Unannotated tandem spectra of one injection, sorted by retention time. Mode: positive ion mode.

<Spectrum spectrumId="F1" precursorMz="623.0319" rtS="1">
<mz>125.9661 269.9233 289.9314 290.9171 331.9444 351.9521 353.9475 373.9578 393.9639 395.9609 413.9716 415.9677 455.9837 457.9803 475.9894 477.9858 540.0049 541.0067 558.0160 623.0317</mz>
<int>0.037 0.041 0.077 0.036 0.112 0.083 0.045 0.045 0.211 0.036 0.126 0.129 0.176 0.065 0.195 0.372 0.919 0.100 0.284 1.000</int>
</Spectrum>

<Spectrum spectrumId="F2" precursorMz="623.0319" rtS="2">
<mz>269.9248 289.9323 290.9160 331.9452 333.9405 351.9519 353.9475 393.9644 413.9711 415.9664 455.9831 457.9802 475.9905 477.9854 478.9860 540.0043 541.0069 558.0159 623.0316</mz>
<int>0.041 0.065 0.040 0.103 0.037 0.072 0.042 0.198 0.113 0.118 0.158 0.055 0.196 0.326 0.040 0.882 0.093 0.300 1.000</int>
</Spectrum>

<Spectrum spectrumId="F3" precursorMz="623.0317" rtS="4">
<mz>125.9656 269.9234 287.9348 289.9315 290.9158 331.9440 351.9516 353.9476 373.9561 393.9638 395.9588 413.9721 415.9672 455.9834 457.9796 475.9901 477.9860 478.9860 540.0045 541.0063 558.0162 623.0319</mz>
<int>0.041 0.046 0.040 0.062 0.043 0.118 0.077 0.047 0.040 0.216 0.047 0.123 0.134 0.183 0.064 0.201 0.366 0.044 0.909 0.102 0.300 1.000</int>
</Spectrum>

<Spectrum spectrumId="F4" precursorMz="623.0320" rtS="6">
<mz>269.9243 289.9320 290.9161 291.9281 329.9486 331.9444 351.9521 353.9476 373.9575 393.9648 413.9716 415.9666 455.9833 457.9790 475.9899 477.9859 478.9834 540.0043 541.0069 558.0159 559.0186 623.0315</mz>
<int>0.048 0.060 0.040 0.042 0.040 0.118 0.083 0.040 0.037 0.182 0.131 0.121 0.178 0.061 0.218 0.364 0.042 0.908 0.104 0.281 0.036 1.000</int>
</Spectrum>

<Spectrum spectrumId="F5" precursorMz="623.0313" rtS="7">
<mz>269.9236 289.9320 290.9171 331.9452 351.9528 353.9473 373.9586 393.9641 395.9596 413.9713 415.9674 455.9835 457.9788 475.9913 477.9857 478.9820 540.0043 541.0076 558.0154 623.0319</mz>
<int>0.052 0.061 0.039 0.116 0.078 0.047 0.044 0.197 0.040 0.133 0.126 0.180 0.060 0.199 0.354 0.038 0.885 0.098 0.305 1.000</int>
</Spectrum>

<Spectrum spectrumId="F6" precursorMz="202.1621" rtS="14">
<mz>81.0384 84.0484 85.0326 102.0624 103.0654 123.0909 172.0757 202.1622</mz>
<int>0.047 0.113 0.089 1.000 0.083 0.058 0.112 0.446</int>
</Spectrum>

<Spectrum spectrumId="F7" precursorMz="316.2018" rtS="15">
<mz>80.9160 81.0375 84.0499 99.0151 102.0630 103.0653 115.0126 123.0915 124.0915 128.0825 144.0436 159.0434 176.0715 184.1493 216.1059 217.1097 218.1148 316.2021</mz>
<int>0.070 0.217 0.160 0.110 1.000 0.087 0.268 0.349 0.046 0.098 0.050 0.624 0.185 0.055 1.000 0.118 0.059 0.423</int>
</Spectrum>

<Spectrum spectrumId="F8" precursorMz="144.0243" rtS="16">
<mz>70.9619 84.0135 98.9971 111.9941 113.0019 114.0058 126.0116 127.0148 144.0244</mz>
<int>0.047 0.020 0.028 0.351 1.000 0.120 0.220 0.023 0.281</int>
</Spectrum>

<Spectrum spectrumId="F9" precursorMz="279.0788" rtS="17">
<mz>81.0124 92.0192 93.0247 95.0313 107.0312 108.0164 109.0202 110.0314 122.0450 123.0530 124.0611 125.0475 125.0631 155.9890 156.9924 186.0139 204.0259 205.0294 206.0216 213.0961 214.0985 279.0782</mz>
<int>0.023 0.283 0.025 0.033 0.021 0.626 0.039 0.034 0.121 0.034 1.000 0.032 0.071 0.494 0.046 0.365 0.691 0.051 0.037 0.236 0.040 0.147</int>
</Spectrum>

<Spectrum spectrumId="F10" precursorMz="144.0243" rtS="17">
<mz>70.9611 71.9703 80.0186 85.9876 97.9766 98.9974 103.9792 111.9942 113.0019 114.0051 126.0118 144.0251</mz>
<int>0.028 0.023 0.025 0.030 0.044 0.023 0.021 0.407 1.000 0.053 0.248 0.285</int>
</Spectrum>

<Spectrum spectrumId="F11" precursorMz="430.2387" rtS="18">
<mz>81.0387 84.0494 99.0143 102.0624 115.0119 123.0915 124.0943 155.9904 159.0432 160.0464 176.0713 216.1065 217.1086 218.1088 242.1228 301.0631 367.2122 430.2371</mz>
<int>0.042 0.043 0.062 0.091 0.128 0.245 0.026 0.035 0.364 0.042 0.038 1.000 0.127 0.021 0.054 0.034 0.028 0.133</int>
</Spectrum>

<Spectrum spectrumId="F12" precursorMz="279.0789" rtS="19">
<mz>65.0045 92.0193 93.0249 95.0307 107.0319 108.0166 109.0203 110.0323 122.0453 123.0526 124.0612 125.0453 125.0641 155.9893 156.9921 186.0137 204.0261 205.0282 213.0966 214.0993 279.0785</mz>
<int>0.030 0.288 0.031 0.052 0.031 0.597 0.040 0.044 0.082 0.028 1.000 0.037 0.062 0.409 0.021 0.235 0.493 0.039 0.190 0.033 0.095</int>
</Spectrum>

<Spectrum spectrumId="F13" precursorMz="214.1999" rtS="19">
<mz>90.8740 95.0550 105.0395 110.0306 114.1005 115.1031 117.0438 120.0519 125.0025 126.0124 128.9280 131.9045 133.0762 149.9208 154.0087 168.0281 198.1090 200.1204 212.0603 212.1264</mz>
<int>0.129 0.057 0.049 0.040 1.000 0.052 0.041 0.040 0.108 0.148 0.040 0.089 0.040 0.055 0.131 0.045 0.044 0.044 0.083 0.101</int>
</Spectrum>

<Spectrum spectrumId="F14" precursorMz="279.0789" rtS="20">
<mz>65.0049 92.0190 93.0265 95.0293 105.0420 107.0321 108.0164 109.0191 110.0320 122.0457 123.0514 124.0612 125.0463 125.0631 155.9894 157.9909 186.0144 204.0264 205.0284 213.0970 277.1024 279.0801</mz>
<int>0.030 0.368 0.035 0.053 0.037 0.032 0.590 0.037 0.050 0.071 0.027 1.000 0.027 0.059 0.437 0.031 0.230 0.489 0.053 0.230 0.048 0.077</int>
</Spectrum>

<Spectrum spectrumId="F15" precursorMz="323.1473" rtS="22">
<mz>105.0408 107.0575 114.1014 119.0607 121.0379 132.0598 133.0795 161.0724 205.0750 223.0899 224.0920 230.1139 267.0822 268.0846 321.1610</mz>
<int>0.067 0.044 0.119 0.060 0.091 0.047 0.064 0.048 0.101 1.000 0.074 0.043 0.706 0.131 0.060</int>
</Spectrum>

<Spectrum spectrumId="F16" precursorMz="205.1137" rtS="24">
<mz>79.0222 84.9297 91.0238 105.0415 106.0369 120.0540 121.0627 122.0354 122.0675 124.0598 134.0722 135.0769 144.0213 145.0280 146.0732 162.0791</mz>
<int>0.034 0.072 0.037 0.076 0.047 0.138 1.000 0.029 0.103 0.027 0.222 0.075 0.256 0.042 0.048 0.047</int>
</Spectrum>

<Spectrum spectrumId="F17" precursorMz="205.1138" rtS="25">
<mz>91.0236 105.0413 106.0377 120.0548 121.0625 122.0679 134.0731 135.0770 144.0225 148.0631 148.0877 167.0608 177.0685</mz>
<int>0.063 0.110 0.069 0.135 1.000 0.170 0.232 0.117 0.071 0.061 0.114 0.047 0.071</int>
</Spectrum>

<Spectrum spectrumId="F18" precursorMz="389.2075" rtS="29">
<mz>149.0000 177.0683 178.0703 207.0809 253.1265</mz>
<int>0.175 1.000 0.076 0.289 0.030</int>
</Spectrum>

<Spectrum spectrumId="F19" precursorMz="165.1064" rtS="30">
<mz>79.0219 84.9292 91.0241 95.0196 96.0240 105.0413 109.0379 119.0575 121.0372 124.0645 135.0571 165.1072</mz>
<int>0.055 0.119 0.122 1.000 0.085 0.122 0.044 0.072 0.052 0.063 0.052 0.062</int>
</Spectrum>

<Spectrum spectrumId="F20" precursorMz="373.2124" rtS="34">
<mz>100.9429 145.0788 177.0691 178.0711 207.0803 229.9068 247.9197 253.1279 267.9261 313.9320 341.1697 355.9420</mz>
<int>0.033 0.038 1.000 0.118 0.165 0.033 0.042 0.068 0.040 0.032 0.031 0.029</int>
</Spectrum>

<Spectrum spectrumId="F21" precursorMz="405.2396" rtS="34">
<mz>177.0680 178.0702 193.1018 207.0818 208.0856 253.1282 283.1400 297.1576</mz>
<int>1.000 0.106 0.023 0.278 0.027 0.056 0.024 0.020</int>
</Spectrum>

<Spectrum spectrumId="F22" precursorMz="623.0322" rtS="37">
<mz>269.9237 289.9322 291.9278 329.9478 331.9447 351.9522 353.9465 373.9575 393.9642 395.9604 413.9714 415.9668 455.9833 457.9792 475.9903 477.9860 478.9839 540.0043 541.0073 558.0160 623.0314</mz>
<int>0.043 0.065 0.042 0.038 0.118 0.077 0.039 0.040 0.200 0.044 0.146 0.133 0.192 0.061 0.205 0.366 0.035 0.895 0.110 0.304 1.000</int>
</Spectrum>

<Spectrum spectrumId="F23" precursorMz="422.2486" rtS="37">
<mz>85.0592 100.0831 107.0207 114.1008 115.1047 121.0375 130.9760 160.1101 419.2704 420.2706 422.2490</mz>
<int>0.023 0.263 0.023 1.000 0.083 0.033 0.035 0.043 0.027 0.025 0.191</int>
</Spectrum>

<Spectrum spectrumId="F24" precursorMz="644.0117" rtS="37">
<mz>148.0898 149.0362 155.9903 164.0844 178.0133 189.9970 192.0829 196.0246 196.0783 210.0405 210.0958 211.0421 214.0353 215.0381 228.0526 229.0526 238.1288 377.2386 405.2348 602.0216 642.3757 644.0198</mz>
<int>0.185 0.106 0.094 0.084 0.133 0.450 0.078 0.330 0.086 1.000 0.407 0.080 0.754 0.134 0.523 0.094 0.151 0.241 0.148 0.133 0.191 0.155</int>
</Spectrum>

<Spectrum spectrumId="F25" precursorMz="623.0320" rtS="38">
<mz>148.0894 269.9237 289.9315 290.9153 291.9276 331.9443 333.9401 351.9518 353.9470 373.9564 393.9645 395.9606 413.9717 415.9674 455.9833 457.9794 475.9906 477.9857 540.0045 541.0070 558.0156 623.0311</mz>
<int>0.063 0.047 0.063 0.040 0.040 0.123 0.040 0.091 0.043 0.040 0.223 0.039 0.134 0.130 0.190 0.066 0.208 0.370 0.926 0.101 0.314 1.000</int>
</Spectrum>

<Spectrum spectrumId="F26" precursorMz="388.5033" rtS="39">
<mz>100.0813 107.0548 114.1003 115.1036 115.9332 119.0595 149.0014 160.1123 177.0656 207.0817 331.1818 386.2588</mz>
<int>0.052 0.039 1.000 0.036 0.051 0.054 0.239 0.080 0.039 0.034 0.043 0.169</int>
</Spectrum>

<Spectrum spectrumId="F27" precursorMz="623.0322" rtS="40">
<mz>148.0888 269.9233 287.9357 289.9324 291.9279 331.9444 333.9404 351.9514 353.9473 373.9575 393.9643 395.9597 413.9717 415.9669 455.9834 457.9790 475.9905 477.9862 540.0043 541.0079 558.0163 623.0324</mz>
<int>0.037 0.042 0.039 0.054 0.038 0.098 0.040 0.074 0.043 0.041 0.199 0.043 0.126 0.133 0.177 0.057 0.212 0.331 0.896 0.106 0.288 1.000</int>
</Spectrum>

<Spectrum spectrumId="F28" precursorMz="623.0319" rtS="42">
<mz>269.9235 289.9322 290.9160 329.9495 331.9443 351.9514 353.9474 373.9566 393.9640 413.9713 415.9673 455.9830 457.9780 475.9900 477.9857 540.0043 541.0063 558.0156 559.0173 623.0322</mz>
<int>0.042 0.059 0.039 0.044 0.105 0.077 0.048 0.042 0.193 0.133 0.125 0.191 0.055 0.202 0.365 0.906 0.097 0.295 0.039 1.000</int>
</Spectrum>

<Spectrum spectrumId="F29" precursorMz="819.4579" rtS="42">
<mz>178.1029 179.1064 194.0640 222.0601 291.1967 319.1898 326.1282 390.2315 483.2411 484.2486 501.2571 502.2653 622.0257 819.4551</mz>
<int>1.000 0.158 0.030 0.024 0.024 0.044 0.047 0.053 0.039 0.030 0.257 0.108 0.025 0.092</int>
</Spectrum>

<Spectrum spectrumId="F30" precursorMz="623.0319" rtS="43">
<mz>269.9243 289.9316 290.9156 291.9275 331.9442 333.9402 351.9518 353.9475 373.9576 393.9643 395.9595 413.9716 415.9670 455.9829 457.9792 475.9900 477.9862 540.0046 541.0072 558.0160 623.0322</mz>
<int>0.037 0.059 0.041 0.035 0.102 0.037 0.077 0.051 0.042 0.204 0.042 0.130 0.129 0.176 0.057 0.207 0.357 0.904 0.103 0.312 1.000</int>
</Spectrum>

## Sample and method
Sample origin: Moorena bouillonii
Instrument: impact HD
Extract: dichloromethane-methanol (2:1)
Shrimp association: shrimp
Setting: Saipan
Latitude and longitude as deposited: 15.16 N, 145.70 E
Material: cyanobacterial biomass
Dataset: Moorena bouillonii extracts
